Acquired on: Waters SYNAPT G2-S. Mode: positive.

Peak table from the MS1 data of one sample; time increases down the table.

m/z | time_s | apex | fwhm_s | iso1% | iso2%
134.935 | 277 | 2.2e2 | 5 | - | -
218.104 | 277 | 1.2e2 | 6 | - | -
174.143 | 279 | 2.1e2 | 10 | - | -
413.271 | 279 | 1.8e2 | 11 | - | -
140.996 | 279 | 1.5e2 | 10 | - | -
195.114 | 279 | 1.2e2 | 7 | - | -
192.143 | 279 | 1.1e2 | 5 | - | -
131.944 | 279 | 1.0e2 | 6 | - | -
309.935 | 279 | 1.0e2 | 6 | - | -
191.913 | 279 | 7.9e1 | 5 | - | -
102.006 | 280 | 3.8e2 | 18 | - | -
195.909 | 280 | 3.2e2 | 9 | - | -
192.944 | 280 | 2.1e2 | 11 | - | -
98.956 | 280 | 2.0e2 | 3 | - | -
199.176 | 280 | 1.7e2 | 10 | - | -
209.924 | 280 | 2.2e2 | 9 | - | -
197.123 | 280 | 2.0e2 | 10 | - | -
151.915 | 280 | 1.5e2 | 5 | - | -
214.139 | 280 | 1.4e2 | 5 | - | -
229.139 | 280 | 1.3e2 | 4 | - | -
89.933 | 280 | 1.1e2 | 4 | - | -
112.949 | 281 | 1.3e2 | 7 | - | -
120.004 | 281 | 1.2e2 | 3 | - | -
178.118 | 281 | 9.0e1 | 4 | - | -
138.978 | 281 | 8.1e1 | 3 | - | -
139.003 | 281 | 8.0e1 | 2 | - | -
137.958 | 281 | 2.6e2 | 17 | - | -
116.969 | 281 | 2.2e2 | 6 | - | -
99.962 | 281 | 2.2e2 | 2 | - | -
92.959 | 281 | 1.7e2 | 12 | - | -
187.000 | 281 | 1.6e2 | 2 | - | -
172.972 | 281 | 1.4e2 | 10 | - | -
124.950 | 281 | 7.8e1 | 4 | - | -
200.141 | 282 | 3.7e2 | 4 | - | -
184.989 | 282 | 2.6e2 | 2 | - | -
136.925 | 282 | 1.9e2 | 7 | - | -
114.962 | 282 | 1.3e2 | 3 | - | -
97.954 | 282 | 9.5e1 | 9 | - | -
247.892 | 282 | 7.3e1 | 4 | - | -
195.906 | 282 | 3.0e2 | 7 | - | -
172.127 | 282 | 2.1e2 | 4 | - | -
95.966 | 282 | 1.5e2 | 2 | - | -
281.099 | 282 | 1.1e2 | 2 | - | -
127.950 | 282 | 1.1e2 | 2 | - | -
229.135 | 282 | 6.8e1 | 2 | - | -
93.967 | 283 | 1.6e2 | 3 | - | -
195.106 | 283 | 1.6e2 | 3 | - | -
139.957 | 283 | 1.7e2 | 4 | - | -
192.937 | 283 | 1.2e2 | 9 | - | -
124.080 | 283 | 9.6e1 | 4 | - | -
76.998 | 283 | 6.3e1 | 3 | - | -
126.964 | 284 | 2.5e2 | 2 | - | -
214.137 | 284 | 2.1e2 | 8 | - | -
181.103 | 285 | 1.9e2 | 4 | - | -
209.975 | 285 | 1.2e2 | 2 | - | -
123.085 | 285 | 6.9e1 | 3 | - | -
229.138 | 285 | 1.6e2 | 4 | - | -
138.965 | 285 | 1.3e2 | 12 | - | -
302.079 | 285 | 1.1e2 | 5 | - | -
181.928 | 285 | 2.2e2 | 6 | - | -
145.029 | 285 | 1.1e2 | 5 | - | -
190.928 | 286 | 3.4e2 | 4 | - | -
157.997 | 286 | 3.1e2 | 2 | - | -
207.980 | 286 | 1.2e2 | 2 | - | -
168.950 | 286 | 1.1e2 | 4 | - | -
233.077 | 286 | 1.9e2 | 6 | - | -
241.881 | 286 | 1.2e2 | 3 | - | -
281.100 | 286 | 8.9e1 | 2 | - | -
170.973 | 287 | 4.0e2 | 6 | - | -
154.977 | 287 | 2.2e2 | 4 | - | -
136.915 | 287 | 2.1e2 | 1 | - | -
141.978 | 287 | 2.0e2 | 5 | - | -
122.053 | 287 | 1.8e2 | 12 | - | -
307.859 | 287 | 1.6e2 | 2 | - | -
98.963 | 287 | 1.4e2 | 6 | - | -
140.061 | 287 | 1.2e2 | 9 | - | -
89.932 | 287 | 1.2e2 | 7 | - | -
261.127 | 287 | 1.4e2 | 3 | - | -
281.051 | 287 | 7.6e1 | 6 | - | -
194.115 | 288 | 2.2e2 | 2 | - | -
223.903 | 288 | 1.9e2 | 3 | - | -
133.078 | 288 | 1.2e2 | 7 | - | -
230.887 | 288 | 2.9e2 | 9 | - | -
142.959 | 288 | 2.5e2 | 6 | - | -
231.079 | 288 | 1.3e2 | 2 | - | -
141.929 | 288 | 1.0e2 | 2 | - | -
170.111 | 288 | 1.0e2 | 6 | - | -
190.939 | 288 | 7.9e1 | 6 | - | -
131.924 | 289 | 1.7e2 | 4 | - | -
166.955 | 289 | 1.7e2 | 5 | - | -
219.893 | 289 | 1.0e2 | 2 | - | -
194.002 | 289 | 9.3e1 | 4 | - | -
187.089 | 289 | 8.9e1 | 8 | - | -
141.101 | 289 | 6.8e1 | 4 | - | -
139.983 | 289 | 3.7e2 | 4 | - | -
199.176 | 289 | 1.9e2 | 9 | - | -
140.956 | 289 | 1.3e2 | 8 | - | -
144.072 | 289 | 1.1e2 | 7 | - | -
193.926 | 290 | 2.4e2 | 6 | - | -
413.273 | 290 | 2.0e2 | 6 | - | -
138.957 | 290 | 1.6e2 | 6 | - | -
101.933 | 290 | 8.9e1 | 6 | - | -
182.957 | 290 | 3.4e2 | 5 | - | -
233.075 | 292 | 2.7e2 | 4 | - | -
268.911 | 292 | 2.2e2 | 9 | - | -
130.058 | 292 | 1.9e2 | 19 | - | -
114.962 | 292 | 1.9e2 | 9 | - | -
177.124 | 292 | 1.8e2 | 8 | - | -
209.925 | 293 | 1.8e2 | 5 | - | -
112.949 | 293 | 1.7e2 | 6 | - | -
208.942 | 293 | 1.4e2 | 6 | - | -
138.965 | 293 | 1.7e2 | 4 | - | -
209.975 | 293 | 1.3e2 | 8 | - | -
131.996 | 293 | 1.1e2 | 3 | - | -
135.072 | 293 | 9.4e1 | 4 | - | -
219.047 | 294 | 2.4e2 | 3 | - | -
207.982 | 294 | 1.6e2 | 5 | - | -
157.997 | 294 | 1.3e2 | 6 | - | -
168.948 | 294 | 1.3e2 | 8 | - | -
199.144 | 294 | 1.3e2 | 8 | - | -
118.079 | 294 | 1.2e2 | 23 | - | -
105.027 | 294 | 1.2e2 | 6 | - | -
140.995 | 294 | 1.3e2 | 19 | - | -
156.956 | 295 | 1.4e2 | 2 | - | -
213.120 | 295 | 1.1e2 | 3 | - | -
89.052 | 295 | 1.1e2 | 4 | - | -
130.001 | 295 | 9.7e1 | 6 | - | -
317.050 | 295 | 9.1e1 | 5 | - | -
104.001 | 295 | 3.8e2 | 23 | - | -
171.142 | 295 | 3.6e2 | 2 | - | -
111.961 | 295 | 2.5e2 | 2 | - | -
200.141 | 296 | 3.8e2 | 4 | - | -
194.115 | 296 | 2.1e2 | 2 | - | -
233.074 | 296 | 2.1e2 | 3 | - | -
312.326 | 296 | 1.3e2 | 3 | - | -
179.101 | 296 | 1.0e2 | 7 | - | -
143.953 | 296 | 8.0e1 | 5 | - | -
156.036 | 296 | 3.3e2 | 2 | - | -
281.101 | 296 | 1.7e2 | 4 | - | -
110.002 | 297 | 1.7e2 | 12 | - | -
112.964 | 297 | 1.4e2 | 3 | - | -
192.944 | 297 | 2.1e2 | 4 | - | -
162.932 | 297 | 1.2e2 | 3 | - | -
301.075 | 298 | 3.0e2 | 25 | - | -
116.968 | 298 | 2.2e2 | 3 | - | -
139.957 | 298 | 2.0e2 | 4 | - | -
201.884 | 298 | 1.2e2 | 10 | - | -
138.962 | 298 | 5.8e1 | 5 | - | -
182.957 | 299 | 2.7e2 | 7 | - | -
126.980 | 299 | 2.3e2 | 6 | - | -
109.962 | 299 | 1.5e2 | 7 | - | -
140.989 | 299 | 8.5e1 | 9 | - | -
183.108 | 300 | 2.7e2 | 14 | - | -
258.884 | 300 | 1.4e2 | 16 | - | -
124.950 | 300 | 1.3e2 | 7 | - | -
114.084 | 300 | 8.4e1 | 6 | - | -
144.075 | 300 | 3.8e2 | 6 | - | -
127.950 | 300 | 1.7e2 | 8 | - | -
172.971 | 300 | 1.6e2 | 6 | - | -
130.961 | 301 | 2.6e2 | 3 | - | -
268.912 | 301 | 1.5e2 | 6 | - | -
383.265 | 301 | 1.4e2 | 3 | - | -
192.936 | 301 | 1.4e2 | 8 | - | -
145.030 | 301 | 1.3e2 | 16 | - | -
98.978 | 301 | 1.1e2 | 10 | - | -
220.056 | 301 | 1.0e2 | 9 | - | -
118.058 | 301 | 9.0e1 | 6 | - | -
170.973 | 302 | 2.7e2 | 8 | - | -
284.238 | 302 | 1.9e2 | 5 | - | -
125.980 | 302 | 3.4e2 | 7 | - | -
192.158 | 302 | 2.3e2 | 11 | - | -
141.977 | 302 | 2.1e2 | 6 | - | -
163.033 | 302 | 1.5e2 | 6 | - | -
143.952 | 302 | 5.8e1 | 5 | - | -
230.887 | 304 | 3.9e2 | 9 | - | -
136.925 | 304 | 1.9e2 | 6 | - | -
187.122 | 304 | 1.6e2 | 7 | - | -
122.090 | 304 | 9.1e1 | 9 | - | -
214.914 | 305 | 3.6e2 | 10 | - | -
229.137 | 305 | 2.4e2 | 5 | - | -
413.275 | 305 | 2.4e2 | 8 | - | -
209.923 | 305 | 2.0e2 | 24 | - | -
194.112 | 306 | 4.0e2 | 7 | - | -
191.937 | 306 | 3.9e2 | 4 | - | -
195.908 | 306 | 3.3e2 | 6 | - | -
317.051 | 306 | 9.6e1 | 7 | - | -
131.944 | 306 | 9.2e1 | 5 | - | -
134.935 | 307 | 1.3e2 | 14 | - | -
126.980 | 307 | 1.3e2 | 6 | - | -
111.084 | 307 | 1.2e2 | 6 | - | -
96.965 | 307 | 9.4e1 | 7 | - | -
170.112 | 307 | 5.1e1 | 5 | - | -
268.909 | 307 | 2.9e2 | 7 | - | -
312.325 | 307 | 2.7e2 | 2 | - | -
181.927 | 307 | 1.9e2 | 15 | - | -
142.959 | 308 | 3.1e2 | 4 | - | -
192.944 | 308 | 2.5e2 | 3 | - | -
140.960 | 308 | 2.3e2 | 7 | - | -
177.942 | 308 | 1.7e2 | 7 | - | -
195.997 | 308 | 1.4e2 | 5 | - | -
